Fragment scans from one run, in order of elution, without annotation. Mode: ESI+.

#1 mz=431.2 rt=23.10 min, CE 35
strong (>30%): 341.1 413.1
medium (5-30%): 173.1 216.2 217.2 233.1 251.2 268.7 278.6 291.1 299.1 301.2 323.2 343.3 359.1 377.1 387.2 410.9 414.3 415.5 422.1 422.9

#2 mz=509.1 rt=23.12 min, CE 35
strong (>30%): 347.1

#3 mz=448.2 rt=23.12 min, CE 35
strong (>30%): 233.1 251.0 268.9 430.4
medium (5-30%): 173.2 268.0 412.8 429.3
weak (<5%): 137.3 249.7

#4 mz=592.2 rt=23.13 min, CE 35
strong (>30%): 344.1
medium (5-30%): 177.1

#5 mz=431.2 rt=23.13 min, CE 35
strong (>30%): 216.2 251.1 269.1 413.1
medium (5-30%): 173.1 217.2 233.0 278.8 280.8 323.1 341.1 343.0 359.1 376.7 377.3 386.8 388.9 395.1 412.5 414.2 419.7 422.2

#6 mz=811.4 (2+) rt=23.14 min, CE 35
strong (>30%): 680.2 736.8 737.5
medium (5-30%): 666.4 681.0 722.7 723.6 728.3 788.5 793.6 1066.4 1164.6 1165.5 1166.6 1222.6
weak (<5%): 667.1 995.6

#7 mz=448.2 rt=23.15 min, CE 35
strong (>30%): 233.1 251.1 269.0 430.5
medium (5-30%): 173.2 205.1 250.4 268.3 412.3 413.0 429.1 429.8
weak (<5%): 163.2 191.2

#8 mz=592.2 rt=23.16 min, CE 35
strong (>30%): 344.1
medium (5-30%): 177.2

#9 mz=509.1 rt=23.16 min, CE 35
strong (>30%): 347.1

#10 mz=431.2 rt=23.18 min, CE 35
strong (>30%): 268.9 413.2
medium (5-30%): 173.3 216.2 217.1 233.1 251.0 297.3 309.2 332.5 333.3 334.6 338.9 341.2 349.2 353.2 359.0 377.2 395.2 412.4 414.2 422.1

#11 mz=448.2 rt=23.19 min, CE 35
strong (>30%): 233.1 251.0 269.0 430.2
medium (5-30%): 163.2 173.3 215.1 250.0 266.9 268.3 367.1 412.9 429.4 430.8 431.5
weak (<5%): 205.2

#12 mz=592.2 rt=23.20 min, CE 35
strong (>30%): 344.1
medium (5-30%): 177.2

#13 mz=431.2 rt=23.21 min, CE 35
strong (>30%): 268.7 413.0
medium (5-30%): 173.3 191.0 205.1 216.1 233.1 241.3 251.0 269.3 279.4 301.2 304.7 309.5 341.2 347.1 358.8 377.2 387.4 395.0 397.8 422.1

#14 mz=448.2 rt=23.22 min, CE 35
strong (>30%): 233.2 250.2 251.1 268.4 269.1 430.1
medium (5-30%): 163.3 173.3 412.5 413.2 430.8
weak (<5%): 215.1

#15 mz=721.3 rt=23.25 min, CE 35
strong (>30%): 408.2 467.0 473.1 545.3 558.8 559.5 575.3 600.2 606.3 631.3 650.6 703.4
medium (5-30%): 301.3 381.1 438.4 507.1 529.3 541.1 635.4 668.4 684.5

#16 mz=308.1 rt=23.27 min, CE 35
strong (>30%): 202.0 244.1 266.0 280.0
medium (5-30%): 175.2 208.1 209.2 245.1

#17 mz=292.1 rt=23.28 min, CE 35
strong (>30%): 274.1
medium (5-30%): 246.1
weak (<5%): 248.1

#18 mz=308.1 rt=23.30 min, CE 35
strong (>30%): 244.1 266.0 280.0
medium (5-30%): 175.0 202.1 208.1 209.3 245.0

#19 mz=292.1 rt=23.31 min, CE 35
strong (>30%): 274.0
medium (5-30%): 246.2
weak (<5%): 248.2

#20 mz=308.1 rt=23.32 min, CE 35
strong (>30%): 244.0 265.9 280.0
medium (5-30%): 175.0 202.1 208.1 209.2 245.1

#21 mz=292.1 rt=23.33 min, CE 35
strong (>30%): 274.1
medium (5-30%): 246.1
weak (<5%): 248.2

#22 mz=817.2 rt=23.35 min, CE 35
strong (>30%): 309.1 347.1
medium (5-30%): 332.2 344.9 509.0 527.0 743.3 798.5 799.3
weak (<5%): 307.5 317.0 363.2 655.0 730.8 767.3 773.4 795.1

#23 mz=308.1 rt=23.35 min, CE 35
strong (>30%): 244.1 266.0 280.0
medium (5-30%): 175.0 202.0 208.1 209.2 245.1

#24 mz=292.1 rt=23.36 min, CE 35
strong (>30%): 274.1
medium (5-30%): 246.1 248.2

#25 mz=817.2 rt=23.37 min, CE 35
strong (>30%): 309.1 347.1
medium (5-30%): 289.3 300.4 332.1 345.1 389.1 508.1 545.2 785.5 799.1
weak (<5%): 491.3 686.9 773.0 776.7

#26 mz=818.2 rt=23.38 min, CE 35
strong (>30%): 736.4 777.9 786.4
medium (5-30%): 309.2 347.1 348.2 455.2 472.2 571.2 592.1 666.1 674.0 679.8 680.8 722.5 727.7 743.4 744.7 777.2 778.5 795.6 801.0

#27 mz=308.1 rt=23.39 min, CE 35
strong (>30%): 244.0 265.9 280.0
medium (5-30%): 175.1 202.0 208.2 209.1 245.1 291.2

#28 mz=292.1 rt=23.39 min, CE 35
strong (>30%): 274.1
medium (5-30%): 246.1 248.1

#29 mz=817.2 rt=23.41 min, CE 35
strong (>30%): 347.1
medium (5-30%): 308.9 332.1 389.3 490.9 509.2 791.9 795.1 799.4
weak (<5%): 429.3 442.2 482.9 592.3 611.5 654.9 729.3 743.3

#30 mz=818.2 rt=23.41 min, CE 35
strong (>30%): 679.8 736.2 777.9 786.4
medium (5-30%): 309.2 347.0 348.1 571.3 592.3 593.3 642.3 658.0 665.9 687.7 713.3 722.5 737.1 744.2 787.8 800.6 801.5 808.5

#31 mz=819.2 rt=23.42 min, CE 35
strong (>30%): 680.1 736.6 778.0 786.6 801.2
medium (5-30%): 472.3 571.5 593.3 643.3 657.1 666.6 680.9 688.4 722.5 737.5 744.4 745.2 778.9 787.3 802.3 808.4 809.3

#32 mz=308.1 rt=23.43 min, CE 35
strong (>30%): 244.1 266.0 280.0
medium (5-30%): 175.1 202.0 208.2 209.2 245.1 291.2

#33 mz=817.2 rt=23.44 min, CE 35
strong (>30%): 309.2 347.1 592.3 799.2
medium (5-30%): 332.2 393.6 429.0 437.2 574.2 639.0 661.9 688.2 735.2 743.4 767.2 782.5 785.1 800.2
weak (<5%): 291.2 593.1 705.6

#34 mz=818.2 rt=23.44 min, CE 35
strong (>30%): 665.7 679.7 736.3 777.7 786.4
medium (5-30%): 347.1 348.2 437.1 472.3 592.1 593.2 671.8 680.4 687.8 722.7 744.3 778.6 795.3 795.9 799.4 800.4 801.3

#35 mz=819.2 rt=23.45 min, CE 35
strong (>30%): 736.5 786.6
medium (5-30%): 472.1 666.1 679.8 680.5 687.7 688.7 722.2 723.1 737.4 744.3 745.0 777.8 778.6 787.5 800.5 801.5 808.5
weak (<5%): 642.4

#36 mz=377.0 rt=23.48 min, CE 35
strong (>30%): 308.1 309.0

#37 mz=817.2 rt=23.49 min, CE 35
strong (>30%): 309.1 347.2 592.2 799.2
medium (5-30%): 273.4 274.3 338.3 401.1 430.2 447.2 482.3 501.1 588.0 644.4 687.2 729.7 734.4 743.4 763.5 782.5 785.3 800.4

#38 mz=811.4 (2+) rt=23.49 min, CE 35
strong (>30%): 680.2 736.8 737.4
medium (5-30%): 666.2 680.9 723.0 788.5 793.4 794.2 995.4 1066.5 1164.5 1165.5 1166.5 1222.5
weak (<5%): 666.8 727.8

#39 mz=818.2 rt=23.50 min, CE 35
strong (>30%): 679.9 736.4 777.9 786.4
medium (5-30%): 347.2 348.2 472.3 555.1 592.3 642.2 665.9 680.6 687.2 688.2 722.4 744.3 764.1 795.8 799.2 800.3 801.2 808.3

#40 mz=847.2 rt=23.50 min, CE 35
strong (>30%): 324.3 339.3 347.0 504.8 576.2 581.6 759.2 771.4 772.5 811.1 825.4 828.9
medium (5-30%): 346.2 359.6 370.2 525.2 684.2 685.1 785.6 787.3 795.8 815.3

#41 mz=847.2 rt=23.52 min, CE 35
strong (>30%): 347.3 490.0 491.1 507.1 576.1 647.2 649.1 702.1 715.9 723.0 796.5 811.7 828.9
medium (5-30%): 301.1 321.6 509.0 518.2 598.6 615.6 666.9 708.2 824.2

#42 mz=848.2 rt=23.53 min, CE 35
strong (>30%): 390.1 524.3 529.3 628.3 686.3 801.6 812.6 823.2 829.7 831.5
medium (5-30%): 339.0 389.2 424.3 621.2 667.1 672.3 702.1 716.4 725.2 763.1 804.4 808.2

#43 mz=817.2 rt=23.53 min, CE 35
strong (>30%): 347.1 592.2 678.4 762.1 799.3
medium (5-30%): 284.1 309.1 317.1 321.3 332.4 439.8 447.3 472.8 486.3 574.1 590.8 680.3 686.8 744.9 783.3 786.5 800.4

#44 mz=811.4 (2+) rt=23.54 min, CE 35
strong (>30%): 680.6 736.9
medium (5-30%): 666.2 679.9 722.7 723.6 788.5 793.4 1066.5 1164.5 1165.5
weak (<5%): 727.9 1166.5 1222.6

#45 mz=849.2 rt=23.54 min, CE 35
strong (>30%): 802.2 830.9
medium (5-30%): 424.4 455.3 473.2 511.2 553.3 573.1 594.6 627.8 631.3 642.1 653.5 657.1 687.7 703.3 752.6 766.4 767.2 769.4 813.2 832.0

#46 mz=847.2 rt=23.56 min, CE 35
strong (>30%): 347.2 389.4 491.2 508.9 554.2 671.2 679.9 685.1 716.6 720.2 763.7 764.9 773.1 829.2
medium (5-30%): 321.2 557.1 567.1 651.3 731.2 761.2 817.4 822.1

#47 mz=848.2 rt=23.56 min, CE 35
strong (>30%): 339.1 347.1
medium (5-30%): 332.3 340.1 345.0 348.3 389.0 389.9 456.2 473.1 476.2 485.2 492.1 509.0 550.9 715.9 772.6 803.3 825.3 829.2 830.1 837.3

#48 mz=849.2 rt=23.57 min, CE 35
strong (>30%): 525.3 796.0 831.2
medium (5-30%): 322.1 347.2 396.9 403.5 456.3 493.0 503.5 510.1 523.1 592.3 613.0 625.5 642.2 647.4 657.0 763.2 781.4 829.9 835.4

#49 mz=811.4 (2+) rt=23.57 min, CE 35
strong (>30%): 680.2 736.8
medium (5-30%): 666.2 681.0 723.0 737.5 788.6 793.5 1066.5 1164.7 1165.5 1166.6 1222.4
weak (<5%): 727.7 1221.6

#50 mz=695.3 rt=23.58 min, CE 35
strong (>30%): 538.0 645.2 659.0 663.3 677.3
medium (5-30%): 279.4 287.2 288.5 321.3 322.0 373.0 447.2 464.4 485.8 506.3 513.8 521.6 529.8 590.9 598.9 599.6 627.1

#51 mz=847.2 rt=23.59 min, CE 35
strong (>30%): 267.0 339.0 345.8 347.4 353.2 389.4 493.0 686.4 806.6 822.3 825.2
medium (5-30%): 331.3 466.5 472.5 484.2 516.0 632.3 666.5 718.1 762.9 778.4 808.4

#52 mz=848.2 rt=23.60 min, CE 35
strong (>30%): 339.0 347.0 348.2 389.0 390.1 509.0 829.6 830.4 832.0
medium (5-30%): 321.1 332.1 340.1 492.2 510.0 594.5 649.9 698.1 729.2 746.4 757.1 776.1 810.6

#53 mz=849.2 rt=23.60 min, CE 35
strong (>30%): 253.3 339.0 347.1 493.4 649.1 657.5 716.4 728.6 767.0
medium (5-30%): 282.3 341.4 477.2 506.9 593.2 655.4 681.2 686.9 714.5 717.7 770.4 817.1 832.3

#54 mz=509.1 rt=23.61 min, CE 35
strong (>30%): 347.1
medium (5-30%): 333.1

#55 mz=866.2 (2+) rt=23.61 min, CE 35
strong (>30%): 693.4
medium (5-30%): 520.4 675.4 1230.7 1231.8
weak (<5%): 885.0

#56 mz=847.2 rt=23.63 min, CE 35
strong (>30%): 680.8 825.1 826.5 828.7
medium (5-30%): 308.2 338.5 339.1 347.1 371.2 389.2 407.2 491.0 578.0 592.8 667.1 671.0 701.6 716.4 785.6 802.9 824.3 829.8

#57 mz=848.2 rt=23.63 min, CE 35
strong (>30%): 339.1 347.2 830.4
medium (5-30%): 333.2 340.1 346.5 348.1 389.2 390.2 469.2 491.2 501.4 509.1 510.2 562.4 680.5 692.4 815.8 821.9 825.0 829.7 835.9

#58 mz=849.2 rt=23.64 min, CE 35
strong (>30%): 382.4 508.1 657.2 787.2 792.0 817.4
medium (5-30%): 339.2 373.0 415.4 447.0 453.6 503.0 601.0 671.4 673.5 686.5 694.3 788.3 831.3

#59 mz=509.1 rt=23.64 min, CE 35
strong (>30%): 347.1
medium (5-30%): 333.1

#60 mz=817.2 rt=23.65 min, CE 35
strong (>30%): 347.1
medium (5-30%): 309.1 332.0
weak (<5%): 687.0

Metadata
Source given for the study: Spinacia oleracea
Instrument: LTQ-FT (Thermo Fisher Scientific)
Sample: tissue: leaf; organism: Spinacia oleracea; cultivar: Nihon
Title: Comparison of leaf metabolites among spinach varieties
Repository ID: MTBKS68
